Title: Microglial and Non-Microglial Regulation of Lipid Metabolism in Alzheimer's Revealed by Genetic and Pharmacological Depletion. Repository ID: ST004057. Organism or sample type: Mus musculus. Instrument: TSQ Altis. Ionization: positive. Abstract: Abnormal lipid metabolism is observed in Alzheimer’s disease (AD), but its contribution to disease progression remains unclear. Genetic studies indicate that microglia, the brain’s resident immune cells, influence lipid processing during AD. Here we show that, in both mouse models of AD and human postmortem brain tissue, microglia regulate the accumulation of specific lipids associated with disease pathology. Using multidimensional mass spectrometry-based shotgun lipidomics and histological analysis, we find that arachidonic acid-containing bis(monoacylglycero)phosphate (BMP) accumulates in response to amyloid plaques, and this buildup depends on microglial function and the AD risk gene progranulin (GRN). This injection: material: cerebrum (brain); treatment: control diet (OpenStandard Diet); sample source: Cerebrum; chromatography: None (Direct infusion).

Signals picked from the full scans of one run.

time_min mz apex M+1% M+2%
0.45 633.4 4.8e5 - -
0.45 573.4 4.2e5 - -
0.45 569.4 3.2e5 59 -
0.45 828.5 3.1e5 84 -
0.45 631.5 2.9e5 - -
0.45 574.4 2.7e5 - -
0.45 691.3 2.3e5 - -
0.45 890.4 2.3e5 59 -
0.45 699.4 2.2e5 - -
0.45 953.3 2.2e5 - -
0.45 572.4 2.2e5 - -
0.45 879.6 2.1e5 - -
0.45 575.2 2.1e5 - -
0.45 904.0 2.1e5 - -
0.45 639.1 2.1e5 - -
0.45 510.2 2.1e5 - -
0.45 895.7 2.0e5 - -
0.45 576.2 1.8e5 - -
0.45 630.6 1.7e5 - -
0.45 967.4 1.7e5 - -
0.45 648.0 1.7e5 - -
0.45 689.2 1.7e5 - -
0.45 946.5 1.7e5 - -
0.45 580.6 1.6e5 - -
0.45 513.2 1.6e5 - -
0.45 503.3 1.5e5 - -
0.45 508.0 1.5e5 - -
0.45 506.1 1.5e5 - -
0.45 505.1 1.4e5 - -
0.47 899.4 3.2e5 - -
0.47 965.8 2.5e5 - -
0.47 703.2 2.4e5 - -
0.47 827.6 2.4e5 - -
0.47 981.4 2.1e5 - -
0.47 961.8 2.0e5 - -
0.47 974.2 1.7e5 - -
0.47 639.7 1.4e5 - -
0.47 698.1 1.4e5 - -
0.48 681.4 3.7e6 24 -
0.48 679.4 7.5e5 - -
0.48 756.3 6.6e5 63 -
0.48 749.4 3.7e5 - -
0.48 748.1 3.5e5 - -
0.48 747.2 3.5e5 - -
0.48 547.4 3.0e5 28 -
0.48 677.4 2.9e5 - -
0.48 745.3 2.7e5 - -
0.48 825.3 2.6e5 - -
0.48 670.5 2.6e5 - -
0.48 733.5 2.5e5 - -
0.48 823.1 2.5e5 - -
0.48 959.5 2.5e5 - -
0.48 947.9 2.3e5 - -
0.48 605.3 2.3e5 - -
0.48 614.5 2.3e5 - -
0.48 732.5 2.3e5 - -
0.48 882.3 2.2e5 - -
0.48 535.3 2.1e5 - -
0.48 955.1 2.1e5 59 -
0.48 678.5 2.1e5 - -
0.48 888.8 2.1e5 - -
0.48 879.0 2.1e5 - -
0.48 883.2 2.1e5 - -
0.48 671.5 2.0e5 - -
0.48 687.9 2.0e5 67 -
0.48 950.1 2.0e5 - -
0.48 663.0 1.9e5 - -
0.48 668.3 1.9e5 - -
0.48 549.5 1.8e5 - -
0.48 666.2 1.8e5 - -
0.48 686.3 1.7e5 - -
0.48 946.2 1.7e5 - -
0.48 615.2 1.7e5 - -
0.48 684.0 1.6e5 - -
0.48 973.4 1.5e5 - -
0.48 662.1 1.4e5 - -
0.48 541.1 1.4e5 - -
0.48 544.8 1.3e5 - -
0.50 740.6 3.5e6 - -
0.50 816.6 2.3e6 54 -
0.50 814.6 9.7e5 - -
0.50 738.6 8.4e5 - -
0.50 737.6 7.9e5 - -
0.50 804.6 7.1e5 63 -
0.50 739.6 6.4e5 - -
0.50 803.6 5.8e5 - -
0.50 736.6 5.0e5 - -
0.50 545.4 4.9e5 - -
0.50 809.6 3.5e5 - -
0.50 613.4 3.4e5 - -
0.50 721.7 3.0e5 - -
0.50 859.6 2.6e5 - -
0.50 621.4 2.3e5 - -
0.50 862.8 2.2e5 77 -
0.50 993.9 2.2e5 75 -
0.50 987.7 2.2e5 75 -
0.50 857.6 2.1e5 - -
0.50 601.5 2.1e5 - -
0.50 853.5 2.1e5 - -
0.50 730.2 2.0e5 - -
0.50 730.7 2.0e5 - -
0.50 861.5 2.0e5 - -
0.50 989.1 1.9e5 - -
0.50 727.6 1.8e5 - -
0.50 729.3 1.8e5 - -
0.50 992.9 1.7e5 - -
0.50 669.2 1.7e5 - -
0.50 610.2 1.6e5 - -
0.50 620.0 1.6e5 - -
0.50 980.5 1.6e5 - -
0.50 987.1 1.5e5 - -
0.50 997.2 1.5e5 84 -
0.50 543.2 1.4e5 - -
0.50 527.7 1.4e5 - -
0.50 932.7 1.4e5 - -
0.50 979.5 1.4e5 - -
0.52 812.6 1.7e6 53 -
0.52 795.6 1.7e6 - -
0.52 798.5 1.7e6 52 -
0.52 796.6 1.4e6 28 -
0.52 806.6 9.3e5 - -
0.52 792.6 7.8e5 72 -
0.52 802.6 6.6e5 - -
0.52 617.4 5.0e5 45 -
0.52 501.3 4.9e5 - -
0.52 502.3 3.1e5 - -
0.52 616.6 2.7e5 - -
0.52 629.6 2.3e5 - -
0.52 623.3 2.2e5 - -
0.52 619.4 2.0e5 - -
0.52 624.4 1.9e5 - -
0.52 605.9 1.8e5 - -
0.52 984.0 1.8e5 - -
0.52 629.0 1.7e5 - -
0.52 622.0 1.6e5 - -
0.52 636.0 1.4e5 - -
0.52 602.5 1.4e5 - -
0.52 872.6 1.4e5 - -
0.52 940.7 1.3e5 - -
0.52 944.5 1.3e5 - -
0.52 982.3 1.3e5 - -
0.52 916.0 1.2e5 - -
0.52 554.1 1.2e5 - -
0.53 604.9 1.3e5 - -
0.53 929.2 1.3e5 - -
0.53 930.4 1.3e5 - -
0.55 658.4 2.3e5 49 -
0.55 847.9 1.7e5 - -
0.55 743.5 1.6e5 - -
0.55 542.3 1.4e5 - -
0.55 864.5 1.3e5 - -
0.55 846.9 1.3e5 - -
0.55 649.3 1.2e5 66 -
0.57 667.2 1.9e5 - -
0.57 566.3 1.5e5 44 -
0.57 745.0 1.4e5 - -
0.57 985.7 1.4e5 78 -
0.57 870.9 1.4e5 - -
0.57 890.7 1.3e5 - -
0.58 848.7 7.1e5 - -
0.58 671.0 2.2e5 47 -
0.58 596.8 2.1e5 - -
0.58 983.5 1.3e5 - -
0.58 598.6 1.2e5 - -
0.60 655.0 2.5e5 - -
0.60 728.4 2.3e5 - -
0.60 655.5 1.7e5 - -
0.62 574.4 2.4e5 - -
0.62 688.4 2.1e5 - -
0.62 749.8 2.1e5 - -
0.62 915.3 1.3e5 - -
0.63 697.5 2.7e5 - -
0.63 930.5 2.0e5 71 -
0.63 569.5 1.5e5 - -
0.63 644.0 1.5e5 - -
0.65 674.4 5.7e5 - -
0.65 698.5 2.5e5 - -
0.68 533.7 2.0e5 - -
0.68 921.0 1.7e5 - -
0.72 957.0 1.3e5 - -
0.73 831.3 1.6e5 - -
0.73 661.6 1.5e5 - -
0.73 608.2 1.3e5 - -
0.77 538.3 2.2e5 - -
0.77 675.1 1.7e5 - -
0.77 779.0 1.6e5 - -
0.78 850.0 1.4e5 - -
0.80 853.1 1.2e5 - -
0.82 969.6 1.9e5 - -
0.87 780.9 2.5e5 - -
0.87 646.0 1.5e5 - -
5.02 765.6 1.3e6 - -
5.02 771.6 4.0e5 - -
5.02 803.4 2.5e5 - -
5.02 724.9 2.3e5 - -
5.02 994.1 2.0e5 59 -
5.02 822.1 1.9e5 - -
5.02 685.4 1.9e5 - -
5.02 937.6 1.9e5 77 -
5.02 826.6 1.9e5 - -
